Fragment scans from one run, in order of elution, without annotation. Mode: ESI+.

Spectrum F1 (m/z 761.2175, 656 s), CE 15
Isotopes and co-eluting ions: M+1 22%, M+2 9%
  761.215;20
  753.696;9
  734.834;8
  507.106;9
  505.113;10
  503.104;8
  478.006;9
  432.088;10
  431.081;8
  430.087;9
  429.082;13
  417.037;9
  357.074;21
  355.070;17
  355.064;8
  343.014;56
  342.018;40
  341.022;20
  328.960;16
  326.984;14
  326.963;15
  284.048;11
  283.059;13
  283.050;100
  282.056;18
  282.049;45
  281.052;82
  281.044;15
  223.081;21
  222.082;15
  221.087;14
  221.080;20
  209.031;21
  208.027;8
  207.035;8
  147.065;36

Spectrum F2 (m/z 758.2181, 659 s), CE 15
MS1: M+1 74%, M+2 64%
  758.227;9
  504.113;3
  504.099;7
  503.108;11
  503.095;3
  431.083;6
  430.087;8
  429.087;15
  417.041;3
  416.041;4
  416.034;5
  415.033;19
  401.983;3
  356.071;8
  355.070;19
  343.021;4
  343.012;6
  342.018;17
  341.017;49
  328.962;3
  327.974;3
  327.964;5
  326.965;20
  324.986;5
  299.064;5
  283.048;16
  282.050;31
  281.050;100
  266.999;13
  265.023;3
  222.083;8
  221.084;35
  210.010;3
  207.033;21
  149.045;9
  147.066;26

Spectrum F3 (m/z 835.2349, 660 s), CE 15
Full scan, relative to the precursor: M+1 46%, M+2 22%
  835.244;8
  835.226;19
  833.243;10
  657.377;8
  578.348;9
  565.519;8
  519.165;8
  512.959;18
  417.029;15
  415.035;15
  401.981;14
  400.981;11
  358.064;19
  357.066;100
  356.071;29
  355.067;77
  343.019;13
  342.011;12
  341.014;30
  328.969;11
  326.961;8
  301.061;8
  296.105;10
  283.047;33
  282.056;17
  282.049;17
  281.051;59
  268.998;25
  268.000;10
  267.000;42
  223.085;12
  222.084;15
  221.083;42
  209.029;18
  207.032;19
  147.066;34

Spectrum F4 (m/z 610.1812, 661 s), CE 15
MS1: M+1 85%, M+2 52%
  507.917;8
  499.248;8
  491.066;9
  434.155;12
  408.146;8
  401.984;14
  400.986;24
  384.953;18
  381.955;8
  370.023;9
  357.065;26
  356.070;56
  355.067;94
  326.963;13
  283.050;10
  282.052;12
  281.057;19
  281.051;58
  268.996;19
  268.000;22
  267.991;8
  267.001;100
  266.993;21
  266.018;10
  265.018;9
  250.966;16
  241.099;8
  239.094;10
  222.085;11
  221.086;53
  221.080;24
  208.055;13
  199.812;9
  149.046;17
  147.063;36
  144.927;13

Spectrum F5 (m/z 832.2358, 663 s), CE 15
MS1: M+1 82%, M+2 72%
  832.228;12
  430.095;4
  429.086;7
  417.034;6
  415.034;11
  402.980;4
  400.989;11
  400.978;9
  357.074;9
  357.063;7
  356.070;47
  355.069;100
  343.017;4
  342.024;5
  342.013;4
  341.023;19
  341.013;24
  326.966;10
  326.956;4
  295.104;8
  283.047;7
  282.060;4
  282.050;16
  281.051;77
  268.995;9
  267.998;6
  267.000;36
  266.995;14
  239.096;4
  223.081;6
  222.086;10
  221.085;52
  208.028;5
  207.034;15
  149.046;6
  147.066;24

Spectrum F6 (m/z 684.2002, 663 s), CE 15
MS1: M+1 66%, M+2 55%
  684.200;14
  486.178;3
  432.087;3
  431.091;7
  431.079;6
  430.087;33
  429.088;46
  415.041;3
  402.975;3
  401.986;7
  400.983;18
  357.069;10
  356.072;17
  355.069;28
  343.013;24
  342.018;46
  341.019;100
  325.989;4
  324.983;9
  295.105;3
  283.051;10
  282.048;9
  281.052;35
  268.993;7
  268.977;4
  267.000;22
  239.092;3
  226.039;3
  223.083;9
  223.077;3
  222.088;8
  221.084;37
  208.031;7
  207.033;33
  147.070;4
  147.065;22

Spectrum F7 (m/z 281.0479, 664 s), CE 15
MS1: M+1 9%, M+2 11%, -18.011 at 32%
  281.051;24
  267.015;31
  266.997;55
  264.308;34
  263.163;24
  262.212;24
  250.968;23
  250.961;38
  249.990;100
  248.991;35
  248.985;58
  241.935;26
  226.148;56
  208.128;43
  202.046;83
  200.911;26
  199.139;28
  198.918;77
  198.913;42
  198.906;34
  198.865;29
  191.154;32
  179.960;29
  179.000;42
  174.965;45
  173.108;29
  164.083;37
  144.051;45
  134.993;27
  134.096;20
  128.063;31
  125.071;39
  123.066;24
  118.064;45
  108.056;27
  104.108;24

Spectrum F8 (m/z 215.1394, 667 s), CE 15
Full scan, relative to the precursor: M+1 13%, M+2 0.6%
  215.140;100
  194.065;15
  189.072;17
  159.079;14
  158.009;13
  156.083;26
  152.060;13
  146.987;13
  119.026;12
  109.063;22
  104.945;17

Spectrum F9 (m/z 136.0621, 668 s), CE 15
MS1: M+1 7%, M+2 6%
  119.036;100

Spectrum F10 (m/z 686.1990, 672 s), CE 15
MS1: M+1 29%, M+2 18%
  564.073;9
  491.184;17
  432.085;28
  431.089;34
  431.076;22
  430.088;56
  429.085;43
  402.993;11
  402.972;12
  400.978;15
  358.077;12
  357.070;16
  357.058;13
  356.073;17
  356.063;13
  355.071;19
  345.014;21
  344.011;10
  343.016;73
  343.006;13
  342.018;94
  341.018;100
  326.982;11
  324.988;12
  295.103;23
  283.044;16
  268.993;24
  268.000;21
  267.001;29
  225.041;17
  223.079;15
  222.083;34
  221.085;50
  208.033;21
  207.031;31
  147.064;33

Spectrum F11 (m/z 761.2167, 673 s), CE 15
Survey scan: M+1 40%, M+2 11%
  506.100;23
  505.100;12
  464.184;9
  455.909;12
  432.087;13
  431.081;11
  430.086;12
  417.029;13
  415.032;15
  357.067;15
  355.063;16
  344.013;11
  343.017;53
  342.021;18
  341.016;27
  328.965;17
  328.959;14
  326.963;9
  324.983;13
  283.049;98
  282.051;92
  281.050;100
  269.002;10
  268.994;10
  267.997;11
  266.998;13
  225.045;10
  223.087;13
  223.080;22
  221.081;11
  208.032;9
  207.031;19
  151.041;9
  149.061;9
  149.043;14
  147.067;49

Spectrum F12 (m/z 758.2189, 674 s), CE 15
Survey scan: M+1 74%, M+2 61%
  758.229;3
  758.216;11
  505.101;5
  504.109;6
  503.104;14
  430.090;7
  429.085;22
  416.036;8
  415.034;16
  356.077;3
  356.068;3
  355.074;8
  355.067;14
  343.010;4
  342.017;10
  341.017;49
  328.962;3
  327.964;3
  326.965;18
  324.988;7
  299.060;3
  284.050;3
  283.049;12
  282.051;25
  281.051;100
  268.001;3
  267.005;3
  266.997;11
  225.044;4
  222.083;4
  221.086;34
  207.032;22
  184.074;3
  149.045;10
  148.066;6
  147.066;20

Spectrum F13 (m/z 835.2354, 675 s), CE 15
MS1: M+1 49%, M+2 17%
  835.234;22
  431.086;25
  417.033;10
  402.980;11
  359.067;12
  358.072;11
  357.655;10
  357.075;32
  357.067;100
  356.073;65
  356.065;26
  355.070;96
  345.981;13
  344.014;9
  343.020;28
  342.017;18
  341.019;16
  326.966;11
  300.066;13
  284.046;16
  283.049;49
  282.052;60
  281.050;86
  268.002;15
  266.999;31
  253.114;10
  245.233;11
  227.051;10
  222.086;23
  221.084;71
  208.033;9
  207.035;11
  149.046;16
  149.041;10
  148.069;10
  147.067;29

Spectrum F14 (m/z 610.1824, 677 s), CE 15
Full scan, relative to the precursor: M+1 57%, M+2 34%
  586.365;12
  511.738;13
  416.040;10
  415.030;20
  402.978;10
  401.984;40
  400.988;20
  387.110;14
  386.950;10
  385.293;12
  357.074;24
  357.063;20
  356.069;58
  355.074;25
  355.068;74
  347.171;11
  339.044;11
  331.119;9
  321.205;10
  313.852;25
  285.007;19
  283.044;19
  282.051;31
  281.049;100
  268.993;52
  267.997;48
  266.999;94
  265.145;14
  265.017;23
  249.993;10
  248.988;15
  241.089;10
  239.098;11
  221.088;44
  221.081;34
  147.065;21

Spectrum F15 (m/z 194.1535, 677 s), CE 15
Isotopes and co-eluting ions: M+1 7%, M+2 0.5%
  192.136;14
  179.154;12
  175.975;14
  174.972;14
  164.142;26
  164.112;16
  164.095;16
  164.068;17
  160.115;27
  156.963;48
  156.959;41
  149.085;23
  148.074;21
  138.953;100
  138.094;26
  136.976;19
  135.043;16
  134.099;42
  124.976;19
  123.090;21
  122.060;27
  104.984;17

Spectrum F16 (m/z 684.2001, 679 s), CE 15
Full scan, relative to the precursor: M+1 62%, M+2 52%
  684.206;13
  625.464;4
  431.087;7
  430.098;7
  430.087;25
  429.086;64
  401.984;10
  400.985;19
  357.068;7
  356.069;12
  355.072;49
  343.026;10
  343.018;16
  343.010;9
  342.020;36
  341.017;100
  328.959;4
  326.985;4
  325.987;4
  324.988;18
  282.053;5
  281.052;27
  268.997;5
  267.997;4
  267.001;12
  266.994;10
  225.042;4
  223.079;6
  222.090;4
  221.085;41
  208.033;10
  207.031;55
  189.244;6
  149.041;5
  148.064;5
  147.066;13

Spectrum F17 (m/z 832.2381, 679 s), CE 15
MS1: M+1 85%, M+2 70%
  832.248;6
  832.234;12
  577.120;3
  503.109;5
  430.087;5
  429.089;9
  416.035;4
  415.039;9
  415.028;6
  401.988;6
  400.980;10
  357.071;10
  357.058;4
  356.070;31
  355.071;100
  343.012;5
  342.016;9
  341.018;30
  328.961;3
  327.958;3
  326.967;15
  326.961;8
  299.058;7
  295.105;3
  283.049;8
  282.053;8
  282.046;3
  281.051;65
  267.999;3
  266.999;31
  222.088;7
  222.083;8
  221.084;34
  207.032;16
  149.046;7
  147.066;11

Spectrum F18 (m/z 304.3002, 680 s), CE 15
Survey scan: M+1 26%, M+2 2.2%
  304.298;86
  288.162;14
  278.222;19
  274.146;20
  272.164;13
  267.001;21
  262.218;22
  262.174;11
  259.181;14
  252.119;12
  248.986;11
  242.112;15
  241.079;19
  229.136;13
  225.932;15
  222.959;31
  222.953;14
  221.152;12
  220.960;12
  214.120;13
  213.246;10
  213.238;22
  212.243;18
  212.237;100
  206.117;15
  204.942;11
  190.081;19
  189.114;10
  183.924;15
  171.061;11
  168.048;10
  164.923;13
  144.082;10
  138.953;14
  119.088;11
  119.083;28

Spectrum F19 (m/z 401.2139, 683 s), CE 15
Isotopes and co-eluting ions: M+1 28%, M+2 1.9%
  401.210;100
  385.058;19
  383.208;18
  370.969;20
  339.685;21
  329.156;17
  329.025;22
  311.173;21
  307.140;23
  304.168;23
  302.904;19
  299.367;42
  297.303;22
  284.898;25
  283.265;32
  283.257;29
  282.710;19
  264.127;23
  256.143;17
  244.126;31
  239.096;18
  238.131;27
  236.140;33
  234.149;18
  196.126;17
  192.081;21
  185.079;18
  172.094;24
  168.137;17
  158.092;27
  157.095;20
  154.083;25
  132.039;32
  120.082;21
  112.087;35
  100.040;33

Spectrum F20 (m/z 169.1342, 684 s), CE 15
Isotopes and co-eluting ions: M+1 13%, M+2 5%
  156.958;20
  144.080;18
  136.074;38
  125.051;16
  124.039;54
  122.956;100

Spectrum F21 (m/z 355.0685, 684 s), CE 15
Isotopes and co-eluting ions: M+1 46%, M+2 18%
  355.069;49
  353.151;25
  341.215;25
  341.018;100
  340.053;64
  336.208;51
  326.970;28
  321.089;42
  314.195;37
  312.296;34
  295.155;54
  294.186;28
  278.153;34
  269.001;48
  267.994;28
  266.994;41
  266.163;63
  259.206;43
  251.966;37
  250.970;62
  250.965;84
  239.230;45
  227.120;48
  211.149;48
  209.128;28
  198.993;58
  198.912;40
  192.117;43
  183.115;30
  168.065;43
  135.091;85
  132.047;73
  126.062;51
  121.089;24
  121.062;30
  119.086;43

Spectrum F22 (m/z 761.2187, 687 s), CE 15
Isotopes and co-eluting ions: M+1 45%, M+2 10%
  761.221;8
  728.072;8
  627.313;8
  506.113;13
  505.112;17
  505.098;10
  504.111;9
  503.105;9
  481.899;9
  431.909;13
  431.087;32
  430.076;10
  418.038;13
  417.030;15
  358.070;14
  356.067;8
  355.067;10
  343.017;37
  342.021;10
  342.011;12
  341.018;28
  329.964;10
  283.050;87
  282.050;45
  281.050;100
  224.082;8
  223.081;12
  222.085;14
  221.086;14
  221.080;11
  208.030;9
  207.030;8
  180.085;9
  149.062;10
  149.043;26
  147.064;36

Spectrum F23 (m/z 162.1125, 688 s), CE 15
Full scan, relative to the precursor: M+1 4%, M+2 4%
  162.115;65
  150.024;77
  133.077;79
  133.038;51
  120.982;53
  119.060;65
  117.070;35
  109.054;100
  105.108;40
  105.037;35
  102.092;37

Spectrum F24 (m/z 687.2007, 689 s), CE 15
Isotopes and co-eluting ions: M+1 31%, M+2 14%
  546.282;23
  490.059;25
  476.782;15
  432.084;24
  431.084;34
  430.094;18
  429.084;36
  429.076;18
  424.120;14
  403.988;23
  402.979;15
  357.081;19
  357.062;39
  356.073;17
  356.060;18
  344.019;23
  343.021;68
  343.013;51
  342.013;69
  341.016;100
  326.988;40
  283.048;33
  281.050;40
  268.994;14
  267.999;15
  267.000;53
  259.113;25
  239.101;15
  223.080;19
  222.095;17
  222.081;18
  221.086;64
  209.030;19
  207.031;34
  149.065;18
  147.066;55

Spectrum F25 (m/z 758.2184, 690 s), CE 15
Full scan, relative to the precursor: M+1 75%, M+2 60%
  758.213;10
  505.105;3
  504.109;3
  504.100;7
  503.106;19
  430.092;6
  429.087;12
  417.029;3
  416.035;5
  415.035;17
  355.071;16
  355.063;8
  343.014;10
  342.026;3
  342.018;16
  341.017;44
  327.962;7
  326.965;22
  325.984;5
  324.987;5
  299.061;3
  283.054;7
  283.047;10
  282.056;13
  282.049;24
  281.051;100
  267.997;3
  267.000;12
  265.024;3
  223.082;4
  222.085;8
  221.084;30
  207.031;19
  149.046;7
  148.067;3
  147.066;23

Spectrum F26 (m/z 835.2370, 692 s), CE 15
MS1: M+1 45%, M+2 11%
  835.229;37
  757.087;16
  693.513;10
  602.805;14
  506.112;12
  431.086;27
  417.032;12
  402.978;11
  359.061;11
  358.074;14
  357.067;96
  356.072;40
  356.063;37
  355.071;100
  355.063;41
  343.010;31
  342.022;23
  341.016;11
  285.045;11
  284.051;15
  283.047;57
  282.056;9
  282.050;23
  281.052;62
  268.997;30
  268.001;11
  266.998;36
  265.020;18
  248.993;23
  223.082;17
  222.086;28
  221.087;58
  207.032;27
  149.046;19
  147.070;14
  147.065;28

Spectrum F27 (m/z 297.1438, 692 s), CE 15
  297.142;47
  282.053;16
  281.052;22
  280.872;12
  271.144;19
  268.990;15
  268.041;26
  266.023;28
  252.216;15
  250.960;19
  249.879;13
  248.990;44
  242.151;23
  239.180;24
  238.849;18
  234.973;24
  211.002;13
  199.983;15
  199.116;23
  198.919;77
  192.043;29
  191.069;29
  178.078;30
  173.121;14
  173.063;23
  172.100;14
  161.084;17
  160.956;28
  151.062;22
  147.099;23
  140.072;36
  134.993;13
  134.106;12
  126.055;100
  122.062;13
  105.071;21

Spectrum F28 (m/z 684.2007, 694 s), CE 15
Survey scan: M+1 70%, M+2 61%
  684.198;8
  640.048;4
  638.093;3
  482.965;3
  431.101;3
  431.084;15
  430.091;12
  429.092;24
  429.084;31
  402.986;5
  401.989;3
  400.976;5
  384.952;3
  357.067;6
  356.070;13
  355.069;39
  344.015;3
  343.014;15
  342.017;22
  341.017;100
  325.988;4
  324.983;12
  283.050;3
  282.051;4
  281.052;11
  268.998;4
  266.998;30
  225.047;3
  225.041;6
  222.085;8
  221.084;34
  207.032;37
  149.067;7
  149.046;6
  148.065;5
  147.067;14

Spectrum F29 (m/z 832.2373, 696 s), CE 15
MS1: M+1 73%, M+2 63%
  832.239;14
  577.124;5
  504.103;6
  503.107;6
  429.086;5
  416.043;3
  416.032;5
  415.033;12
  401.986;3
  400.986;11
  359.025;5
  358.067;3
  357.076;3
  357.066;16
  356.070;41
  355.069;100
  343.013;3
  342.015;6
  341.024;7
  341.015;24
  326.970;5
  326.963;6
  325.990;3
  299.058;4
  283.057;5
  283.049;4
  282.051;12
  281.050;55
  267.000;20
  225.040;4
  222.084;9
  221.084;54
  208.030;3
  207.030;12
  149.044;7
  147.066;19

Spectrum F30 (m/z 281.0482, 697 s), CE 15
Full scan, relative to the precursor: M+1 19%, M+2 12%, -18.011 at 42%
  267.003;15
  265.019;22
  262.913;17
  251.140;14
  250.971;15
  248.995;18
  248.989;63
  247.058;13
  225.196;18
  218.928;28
  218.919;18
  217.005;28
  216.928;18
  208.135;21
  202.993;13
  200.906;21
  199.921;16
  198.918;100
  193.106;25
  192.004;15
  190.999;33
  187.126;28
  180.906;37
  179.999;24
  178.963;16
  178.166;14
  178.148;18
  178.099;14
  171.165;15
  165.102;16
  152.141;15
  152.106;24
  152.074;16
  137.126;15
  118.992;23
  110.062;14

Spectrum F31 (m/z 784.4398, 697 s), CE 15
  784.451;41
  784.438;100
  776.440;12
  767.836;14
  764.771;12
  743.461;14
  737.032;19
  726.504;23
  725.498;46
  720.913;20
  688.541;19
  681.785;12
  660.882;14
  630.816;11
  580.537;18
  478.236;15
  462.323;12
  460.226;17
  458.321;15
  458.228;14
  440.967;11
  360.163;35
  359.163;19
  357.250;32
  302.137;11
  284.122;31
  226.087;11
  216.099;14
  213.088;36
  184.080;16
  184.070;37
  183.153;14
  169.066;14
  153.064;25
  147.116;13
  138.055;14

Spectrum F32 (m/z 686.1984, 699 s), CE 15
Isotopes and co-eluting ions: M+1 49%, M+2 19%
  686.202;34
  629.135;18
  623.886;13
  622.533;12
  431.087;40
  431.079;17
  430.098;18
  430.086;36
  429.086;22
  357.066;11
  356.074;23
  356.060;12
  355.072;22
  345.020;11
  343.018;66
  343.006;20
  342.017;100
  341.026;27
  341.016;70
  326.987;14
  325.987;17
  283.045;15
  282.048;12
  281.054;13
  281.045;15
  267.999;30
  266.994;22
  245.052;13
  224.062;13
  222.085;17
  221.083;36
  209.028;26
  208.028;14
  207.031;76
  147.063;13
  107.133;14

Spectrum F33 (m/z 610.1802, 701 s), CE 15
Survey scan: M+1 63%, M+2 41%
  608.094;9
  577.204;7
  472.918;7
  448.534;8
  445.684;9
  415.033;21
  403.957;7
  401.984;14
  400.974;8
  357.078;16
  357.064;24
  356.064;15
  355.072;100
  326.963;26
  323.896;9
  310.174;8
  300.877;7
  298.235;9
  285.276;8
  285.014;9
  282.054;12
  281.051;54
  268.997;9
  268.978;7
  267.999;13
  267.002;67
  266.994;23
  250.966;14
  248.985;8
  223.079;18
  222.088;14
  221.086;17
  221.081;15
  207.034;15
  178.022;9
  147.064;30

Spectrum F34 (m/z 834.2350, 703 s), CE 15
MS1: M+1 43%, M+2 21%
  834.227;18
  772.523;6
  688.823;7
  431.089;7
  429.090;7
  417.026;10
  416.037;18
  415.034;6
  402.979;6
  400.980;7
  385.952;7
  358.067;27
  357.067;65
  356.080;11
  356.067;45
  356.056;8
  355.069;100
  342.018;12
  341.017;33
  328.961;6
  326.966;12
  299.060;6
  284.042;8
  283.049;22
  282.052;48
  281.054;28
  281.048;35
  268.989;7
  267.999;18
  266.997;32
  223.080;17
  222.085;25
  221.085;42
  207.033;11
  149.045;20
  147.067;22

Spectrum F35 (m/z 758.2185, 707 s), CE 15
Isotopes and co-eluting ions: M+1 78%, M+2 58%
  758.220;7
  504.104;6
  503.105;13
  431.083;6
  430.089;7
  429.093;5
  429.084;9
  417.032;3
  416.042;3
  416.031;4
  415.042;7
  415.033;11
  400.987;3
  357.070;3
  356.072;7
  355.069;17
  343.017;12
  342.022;4
  342.016;10
  341.017;40
  327.966;4
  326.967;19
  283.048;16
  282.059;5
  282.050;16
  281.051;100
  266.998;3
  225.044;3
  222.085;7
  221.085;21
  208.034;3
  207.035;12
  207.030;8
  188.993;3
  149.045;4
  147.066;19

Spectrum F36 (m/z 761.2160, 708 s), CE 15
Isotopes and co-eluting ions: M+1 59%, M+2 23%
  761.222;13
  761.206;17
  505.106;16
  505.093;12
  504.103;14
  503.104;10
  471.938;9
  431.090;13
  431.078;12
  417.033;30
  371.815;9
  357.071;9
  356.076;13
  355.070;18
  344.976;10
  344.019;9
  343.016;57
  342.023;31
  341.016;33
  327.974;9
  327.962;15
  326.966;18
  285.043;11
  284.051;10
  283.047;75
  282.056;27
  282.047;27
  281.052;100
  265.023;9
  222.085;12
  221.083;24
  209.031;8
  208.036;13
  207.033;32
  149.044;13
  147.065;31

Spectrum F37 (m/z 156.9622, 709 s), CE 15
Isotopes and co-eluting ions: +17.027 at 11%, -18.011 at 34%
  139.036;21
  116.006;14
  115.054;9
  110.072;100

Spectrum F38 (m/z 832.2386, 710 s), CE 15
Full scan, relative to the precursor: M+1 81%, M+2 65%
  832.237;18
  628.441;5
  504.106;4
  503.110;7
  474.999;5
  431.085;4
  429.093;7
  416.030;4
  415.036;13
  402.982;4
  400.983;10
  358.066;3
  357.070;4
  357.063;8
  356.069;47
  355.070;100
  343.015;6
  342.023;5
  341.017;22
  326.965;21
  322.248;6
  285.012;4
  282.051;20
  281.051;67
  269.001;8
  268.000;8
  267.000;32
  225.043;6
  223.085;5
  222.088;6
  221.084;50
  208.032;4
  207.032;21
  150.046;5
  149.046;7
  147.066;19

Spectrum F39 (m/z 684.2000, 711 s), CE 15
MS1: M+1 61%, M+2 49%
  684.195;24
  431.083;16
  430.086;36
  429.089;61
  415.181;4
  402.981;7
  400.984;7
  400.972;5
  394.201;4
  359.026;7
  357.066;7
  356.072;11
  355.067;54
  343.018;13
  343.009;15
  342.020;33
  341.024;38
  341.017;100
  326.983;4
  325.989;10
  324.986;38
  295.102;4
  283.048;9
  282.054;13
  281.050;45
  268.009;5
  268.002;6
  267.995;8
  266.999;30
  259.013;4
  225.044;11
  221.084;50
  209.031;7
  208.030;6
  207.034;48
  147.066;35

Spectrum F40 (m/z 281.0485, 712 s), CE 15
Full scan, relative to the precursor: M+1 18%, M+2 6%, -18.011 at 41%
  281.046;10
  267.215;7
  267.084;8
  265.022;9
  264.089;7
  250.996;8
  250.979;11
  250.965;7
  249.990;13
  248.990;33
  244.915;17
  242.956;9
  236.207;11
  230.072;10
  216.930;17
  213.028;9
  207.888;8
  207.035;21
  206.996;9
  205.015;12
  198.919;100
  195.955;8
  190.155;9
  182.084;11
  180.907;11
  179.000;12
  178.963;14
  170.077;9
  168.138;7
  168.124;9
  155.859;6
  139.033;6
  137.059;7
  136.111;7
  120.942;22
  117.908;9

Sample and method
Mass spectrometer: Waters SYNAPT G2-S
